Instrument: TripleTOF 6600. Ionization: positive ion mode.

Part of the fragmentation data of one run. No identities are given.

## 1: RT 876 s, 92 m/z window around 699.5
# s (33-100%)
288.926	355.075	513.748	559.664	575.753	594.646	594.695	594.761	600.605	606.729	606.802	612.847	615.712	620.918	624.702	637.599	650.653	657.667	684.757	692.343	693.435	697.793

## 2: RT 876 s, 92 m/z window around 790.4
# s (33-100%)
288.919	524.779	605.737	633.671	641.684	651.672	652.644	654.736	676.672	677.673	677.708	678.800	680.600	684.617	686.554	687.583	713.691	726.635	742.632	746.630	754.586	787.367

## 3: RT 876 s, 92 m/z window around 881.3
# s (33-100%)
529.710	625.650	630.671	654.572	663.729	667.539	696.830	702.698	708.653	715.572	723.753	727.652	730.652	737.638	744.604	768.489	778.878	786.578	797.539	811.623	818.431	947.443

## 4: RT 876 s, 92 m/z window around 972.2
# s (33-100%)
630.808	651.653	658.729	666.617	680.933	693.908	712.692	716.675	721.566	729.583	742.542	756.663	759.491	768.573	798.586	808.675	809.088	835.593	838.642	845.493	867.561	887.558

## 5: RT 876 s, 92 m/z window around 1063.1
# s (33-100%)
226.952	703.724	740.580	747.652	752.662	776.745	778.603	789.512	806.490	820.662	832.540	845.456	846.677	851.572	865.660	878.410	911.501	925.401	933.523	951.602	976.364	1062.525

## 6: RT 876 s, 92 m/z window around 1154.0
# s (33-100%)
764.603	785.680	841.427	848.716	850.513	854.556	855.463	855.562	884.458	900.460	907.462	910.632	914.340	915.433	918.506	930.453	944.433	957.470	994.487	998.424	1019.500	1026.437

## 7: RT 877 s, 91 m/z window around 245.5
# s (33-100%)
223.059	269.955	271.953
# m (8-33%)
149.020	181.022	182.958	205.081	207.029	208.032	214.913	215.121	217.103	223.986	227.197	238.911	239.087	258.273	271.184	273.949	279.155	281.046	281.244

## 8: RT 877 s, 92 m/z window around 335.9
# s (33-100%)
281.048	297.078	301.138	337.230
# m (8-33%)
282.047	283.043	298.077	299.062	302.141	313.901	319.220	321.235	329.245	335.213	351.212	353.220	355.064	356.290	358.886	360.884	362.883	369.234

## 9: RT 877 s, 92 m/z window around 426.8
# s (33-100%)
214.917	255.196	359.794	385.240	389.125	392.316	392.815	393.297	399.347	401.228	402.822	404.788	407.856	419.238	421.328	422.329	430.883	432.881	437.349	447.120	449.782	457.316

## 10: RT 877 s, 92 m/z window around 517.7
# s (33-100%)
441.798	445.791	446.786	447.794	449.788
# m (8-33%)
281.050	288.918	350.897	359.786	371.790	404.789	409.762	442.793	443.801	450.789	456.754	459.795	463.802	503.095	509.249	520.135	541.137

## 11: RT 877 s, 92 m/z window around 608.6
# s (33-100%)
355.064	356.068	357.066	433.745	480.734	499.745	505.807	516.255	521.720	524.852	528.734	529.762	535.759	555.743	556.728	558.692	564.775	577.680	607.283	610.174	616.132	705.335

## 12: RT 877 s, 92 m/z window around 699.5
# s (33-100%)
288.917	538.813	546.791	548.702	562.677	573.725	575.787	583.648	584.639	586.641	593.030	597.712	600.704	606.654	631.707	632.720	633.760	638.632	642.760	664.889	691.155	693.441

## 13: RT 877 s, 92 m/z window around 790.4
# s (33-100%)
418.875	545.729	568.862	577.712	625.649	628.688	649.703	654.601	656.707	664.735	665.675	672.680	676.064	677.630	680.578	685.672	699.634	700.735	720.658	731.550	757.542	760.682

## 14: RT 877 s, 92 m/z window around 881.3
# s (33-100%)
554.749	574.759	618.714	640.656	649.797	653.680	653.764	655.811	656.736	688.689	707.621	723.756	724.736	748.587	756.504	760.697	763.731	767.629	781.666	785.534	836.478	864.917

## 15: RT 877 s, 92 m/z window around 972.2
# s (33-100%)
614.698	702.564	712.115	715.700	719.670	734.605	735.609	740.546	756.392	757.544	758.489	763.737	785.524	794.536	798.628	804.459	810.493	812.425	814.582	815.591	826.464	929.605

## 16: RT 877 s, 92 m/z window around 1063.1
# s (33-100%)
657.655	735.555	776.688	805.634	814.534	817.688	824.545	828.583	831.571	850.510	854.447	865.503	866.718	868.654	875.441	881.440	889.448	921.411	922.405	929.366	940.514	942.347

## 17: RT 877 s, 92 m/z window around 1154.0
# s (33-100%)
226.949	705.611	750.691	779.597	804.523	867.536	872.767	881.546	885.691	915.562	918.539	923.535	928.478	946.570	949.515	963.357	987.535	998.495	1003.531	1011.319	1020.475	1025.758

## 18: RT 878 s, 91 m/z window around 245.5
# s (33-100%)
223.060	269.955	271.953	279.157
# m (8-33%)
149.020	181.022	182.958	205.084	207.030	214.913	215.120	217.103	221.150	223.985	227.196	238.912	239.086	240.911	258.276	271.185	273.951	281.046

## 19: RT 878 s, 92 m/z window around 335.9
# s (33-100%)
281.048	297.078	301.137	319.223	337.231
# m (8-33%)
282.049	283.045	298.080	299.056	299.072	313.901	321.236	329.247	333.201	335.216	351.207	353.223	355.066	355.242	358.883	360.885	369.238

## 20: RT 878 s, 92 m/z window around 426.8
# s (33-100%)
389.257	392.311	393.307	401.227	419.245	422.330	428.885
# m (8-33%)
149.023	282.901	288.919	318.917	324.362	350.882	391.268	399.343	400.349	412.870	421.325	425.211	429.080	430.887	445.123

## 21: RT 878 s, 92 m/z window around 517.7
# s (33-100%)
281.050	288.922	324.819	350.884	371.788	386.808	413.805	414.815	422.735	429.065	436.825	439.659	441.798	442.806	445.790	449.784	481.203	504.104	505.352	519.140	525.282	541.116

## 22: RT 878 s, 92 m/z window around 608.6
# s (33-100%)
282.899	288.918	355.069	356.067	422.889	455.760	483.747	491.670	492.766	494.737	513.731	528.729	542.699	544.726	550.714	564.749	595.296	615.131	616.125	617.128	625.319	647.329

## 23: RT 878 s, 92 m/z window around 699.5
# s (33-100%)
288.921	350.892	444.807	500.686	522.774	528.722	530.671	555.675	556.713	566.742	569.707	571.748	581.682	585.673	586.852	594.772	598.730	598.787	613.706	623.612	629.134	664.332

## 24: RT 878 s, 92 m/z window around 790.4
# s (33-100%)
418.864	568.352	578.687	596.702	618.716	621.628	622.610	646.733	654.717	656.682	664.605	667.744	671.678	683.619	698.565	702.846	725.691	726.544	751.439	767.585	770.424	825.485

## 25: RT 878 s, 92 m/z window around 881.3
# s (33-100%)
527.757	590.710	660.625	672.756	691.587	694.730	696.538	713.602	717.746	718.585	727.912	729.622	731.488	733.551	755.692	757.513	759.540	778.613	802.555	817.985	874.489	923.007

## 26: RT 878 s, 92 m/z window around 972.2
# s (33-100%)
640.638	691.584	694.641	719.537	719.643	744.532	745.546	751.707	761.608	763.685	763.743	812.962	819.916	821.493	828.617	829.531	834.491	839.623	840.508	874.579	879.595	893.633

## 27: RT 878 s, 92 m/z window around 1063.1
# s (33-100%)
713.588	757.679	773.606	780.682	788.558	814.520	821.466	828.496	837.636	850.440	856.625	859.531	862.638	866.642	867.554	907.516	910.509	914.518	922.527	928.574	966.516	1025.627

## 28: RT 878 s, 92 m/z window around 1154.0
# s (33-100%)
736.563	799.627	833.558	844.818	848.458	857.460	861.533	876.602	877.556	893.533	906.484	908.404	919.537	934.372	936.485	945.703	953.670	961.436	983.405	1006.481	1023.416	1097.837

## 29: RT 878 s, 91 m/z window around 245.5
# s (33-100%)
223.060	269.955	271.953
# m (8-33%)
149.020	181.022	182.958	190.938	205.082	207.029	208.033	214.913	215.122	217.103	223.986	238.913	239.087	240.911	258.278	267.179	273.952	279.155	281.047

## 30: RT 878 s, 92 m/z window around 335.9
# s (33-100%)
281.047	297.078	301.137
# m (8-33%)
282.048	283.045	297.239	298.079	299.064	313.902	319.219	321.237	329.242	335.216	337.230	353.226	355.067	355.242	356.288	358.886	360.883	371.098	371.311

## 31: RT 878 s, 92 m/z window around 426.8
# s (33-100%)
389.257	390.263	392.310	393.301	401.233	419.241
# m (8-33%)
214.921	255.195	318.914	341.011	385.227	387.227	399.344	409.194	421.324	422.328	425.220	428.884	429.376	430.889	432.875	445.117

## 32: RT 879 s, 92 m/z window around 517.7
# s (33-100%)
214.918	281.048	288.924	398.807	404.802	441.803	445.792	446.803	447.788	449.786	464.801	477.067	481.220	483.139	500.795	502.785	503.103	519.130	521.302	537.190	541.108	542.105

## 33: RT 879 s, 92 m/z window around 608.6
# s (33-100%)
288.921	355.070	418.865	472.866	475.754	492.627	493.752	510.688	513.716	516.762	522.740	535.138	548.771	570.647	575.278	578.678	583.723	598.369	606.722	607.342	615.136	647.329

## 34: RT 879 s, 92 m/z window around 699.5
# s (33-100%)
288.916	355.064	429.080	559.766	564.786	577.634	580.734	585.659	587.701	589.132	592.651	596.660	601.648	601.713	610.631	619.715	620.778	630.728	641.833	649.597	679.450	693.444

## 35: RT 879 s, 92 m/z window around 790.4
# s (33-100%)
288.917	502.835	520.695	526.795	566.733	599.669	605.661	610.699	628.750	637.661	640.633	641.661	644.680	647.671	648.674	649.636	651.826	659.605	676.663	678.725	696.646	732.570

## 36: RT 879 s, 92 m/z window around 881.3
# s (33-100%)
560.762	598.806	695.731	702.623	711.515	711.564	715.646	720.629	726.495	726.647	733.524	735.821	737.756	742.570	746.460	749.748	759.571	782.865	806.571	840.192	845.463	922.012

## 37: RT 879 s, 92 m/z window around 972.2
# s (33-100%)
226.946	288.920	611.728	703.701	720.663	729.501	740.673	749.575	757.924	783.645	793.589	801.438	802.607	814.618	817.514	817.560	851.621	856.468	858.579	870.372	879.620	888.464

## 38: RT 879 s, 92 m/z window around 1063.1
# s (33-100%)
226.958	666.701	765.651	785.599	786.630	792.583	809.685	815.466	821.621	827.598	835.657	836.510	859.530	863.561	882.650	889.485	919.693	924.555	936.467	955.576	987.418	1060.244

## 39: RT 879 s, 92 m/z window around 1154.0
# s (33-100%)
226.950	798.559	816.555	829.631	847.550	852.488	854.629	856.679	865.387	873.431	880.544	882.470	923.439	938.442	961.324	968.349	992.793	1005.325	1024.529	1042.450	1045.332	1050.423

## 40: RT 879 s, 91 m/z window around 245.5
# s (33-100%)
223.060	269.955	271.953
# m (8-33%)
149.020	181.022	182.959	190.940	205.082	207.030	214.913	215.122	217.102	223.986	227.200	238.914	239.087	240.914	273.165	273.951	279.155	281.046	281.244

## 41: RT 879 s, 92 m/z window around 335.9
# s (33-100%)
281.048	297.079	301.137	337.232
# m (8-33%)
282.049	283.046	297.241	298.079	299.063	313.901	319.220	321.236	329.247	335.211	351.210	353.228	355.242	356.293	360.886	362.884	369.226	371.096

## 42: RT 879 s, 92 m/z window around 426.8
# s (33-100%)
389.256	392.307	393.304	401.229
# m (8-33%)
255.193	288.915	341.014	383.214	385.235	387.239	390.257	399.343	419.237	421.323	425.220	428.884	429.086	430.879	436.338	436.869	445.111	446.110

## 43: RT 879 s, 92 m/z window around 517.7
# s (33-100%)
281.047	288.915	350.891	413.803	415.030	415.805	420.734	431.811	432.793	433.747	441.798	443.796	445.792	471.759	487.225	498.375	503.104	505.326	524.248	541.114	543.112	553.744

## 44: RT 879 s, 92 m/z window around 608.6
# s (33-100%)
220.928	288.920	355.065	356.068	415.038	418.868	452.779	470.784	474.817	484.645	487.786	496.733	497.827	500.738	504.802	515.707	516.715	524.719	536.741	545.732	558.749	571.745

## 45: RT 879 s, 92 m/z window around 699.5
# s (33-100%)
288.914	529.848	562.821	569.639	576.648	579.733	587.004	589.641	592.677	597.744	601.711	603.671	605.127	618.802	641.640	655.599	670.640	678.606	679.455	689.145	693.429	708.374

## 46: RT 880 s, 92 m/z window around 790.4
# s (33-100%)
491.819	522.802	556.722	556.865	587.672	588.713	612.550	645.823	646.546	647.706	651.706	671.639	677.637	679.690	686.970	696.612	697.641	699.553	700.584	703.578	716.554	766.512

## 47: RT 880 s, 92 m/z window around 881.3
# s (33-100%)
617.611	631.774	654.668	666.627	680.731	691.702	694.602	700.694	709.599	719.604	731.742	761.604	764.473	765.596	767.577	769.621	773.553	779.847	791.562	792.473	800.936	803.501

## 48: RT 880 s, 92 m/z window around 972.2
# s (33-100%)
596.673	658.555	697.597	703.600	705.621	718.592	727.529	750.635	755.680	769.467	772.579	777.505	780.731	781.672	804.533	805.535	827.007	837.573	855.633	865.555	867.510	876.661

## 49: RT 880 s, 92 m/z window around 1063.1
# s (33-100%)
733.519	757.604	766.579	778.449	790.613	810.623	831.407	838.551	844.522	882.650	884.457	887.487	888.513	891.676	894.498	895.538	910.386	919.406	926.442	928.559	968.707	996.470

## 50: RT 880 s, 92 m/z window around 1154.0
# s (33-100%)
418.870	803.597	866.496	866.563	880.535	885.489	896.663	900.466	908.730	917.562	929.503	933.545	934.371	950.355	953.472	955.408	980.416	981.542	991.675	1006.412	1008.280	1025.405

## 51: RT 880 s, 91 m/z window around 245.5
# s (33-100%)
223.060	269.956	271.953
# m (8-33%)
149.020	181.022	182.959	205.083	207.029	208.033	213.180	214.915	217.104	223.983	227.199	238.911	239.085	240.913	271.184	273.950	279.155	281.047	281.246

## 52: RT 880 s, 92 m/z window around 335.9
# s (33-100%)
281.047	297.078	301.138	319.221
# m (8-33%)
282.050	283.048	297.239	298.079	299.068	302.140	313.900	321.238	329.248	333.200	335.213	337.232	351.213	355.244	358.884	360.884	369.233	371.099

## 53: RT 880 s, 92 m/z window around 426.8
# s (33-100%)
389.258	392.310	393.303	401.228
# m (8-33%)
149.020	318.920	350.884	385.197	393.079	393.236	394.309	399.344	415.204	417.218	419.242	421.322	425.203	429.084	430.087	430.886	433.218	467.103

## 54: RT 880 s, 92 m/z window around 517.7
# s (33-100%)
281.045	288.917	350.889	385.809	413.803	416.767	427.082	441.803	445.794	446.786	457.787	462.797	464.708	467.800	477.304	489.751	495.731	504.191	505.332	536.157	541.111	553.268

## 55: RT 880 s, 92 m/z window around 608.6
# s (33-100%)
288.923	355.070	486.704	496.791	508.758	514.798	523.775	526.668	526.786	533.736	538.698	554.694	569.077	574.703	575.251	577.838	586.621	586.723	591.686	607.258	615.133	649.363

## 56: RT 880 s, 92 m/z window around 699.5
# s (33-100%)
288.917	465.809	556.659	565.708	575.756	577.656	579.739	594.770	597.781	602.679	611.700	613.749	616.656	625.719	633.716	638.694	643.663	679.460	682.695	693.429	693.461	694.427

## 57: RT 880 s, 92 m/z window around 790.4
# s (33-100%)
288.918	514.723	592.719	594.604	596.705	644.706	646.721	664.659	664.734	677.580	680.457	682.737	684.643	691.732	699.681	707.657	712.552	714.656	720.645	737.602	747.631	778.613

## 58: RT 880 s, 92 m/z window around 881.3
# s (33-100%)
630.714	638.678	660.730	671.692	674.690	676.724	680.680	697.630	699.743	702.810	705.687	728.596	734.666	738.578	743.668	801.506	807.581	811.785	823.586
# m (8-33%)
724.723	736.567	784.422

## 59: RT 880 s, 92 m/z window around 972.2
# s (33-100%)
226.947	618.802	653.612	677.555	683.569	712.623	713.651	785.553	785.693	791.637	796.615	803.513	806.625	815.549	823.559	835.605	841.465	861.628	873.442	879.512	886.611	900.498

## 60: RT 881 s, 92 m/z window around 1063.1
# s (33-100%)
710.688	741.693	767.588	786.596	790.587	796.591	814.579	817.672	834.518	849.940	851.566	852.402	862.659	873.589	873.633	886.603	889.427	914.531	933.588	952.534	959.499	976.492

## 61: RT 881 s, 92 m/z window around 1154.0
# s (33-100%)
226.954	733.614	753.551	786.560	837.500	840.720	849.486	855.510	872.418	878.557	904.452	914.469	933.481	951.579	958.403	960.414	962.409	968.476	969.412	1006.415	1021.323	1050.577

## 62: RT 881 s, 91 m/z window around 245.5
# s (33-100%)
223.061	269.955	271.954	279.156
# m (8-33%)
137.961	149.020	181.023	182.960	205.082	207.029	208.033	213.181	214.914	215.122	217.105	223.985	227.198	239.085	271.186	273.167	273.952	281.049

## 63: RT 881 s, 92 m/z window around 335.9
# s (33-100%)
281.048	297.079	301.137	319.221	337.231
# m (8-33%)
282.051	283.044	297.239	298.081	299.073	302.139	313.903	321.237	329.246	333.200	335.221	351.210	356.289	360.885	369.229	371.098	371.311
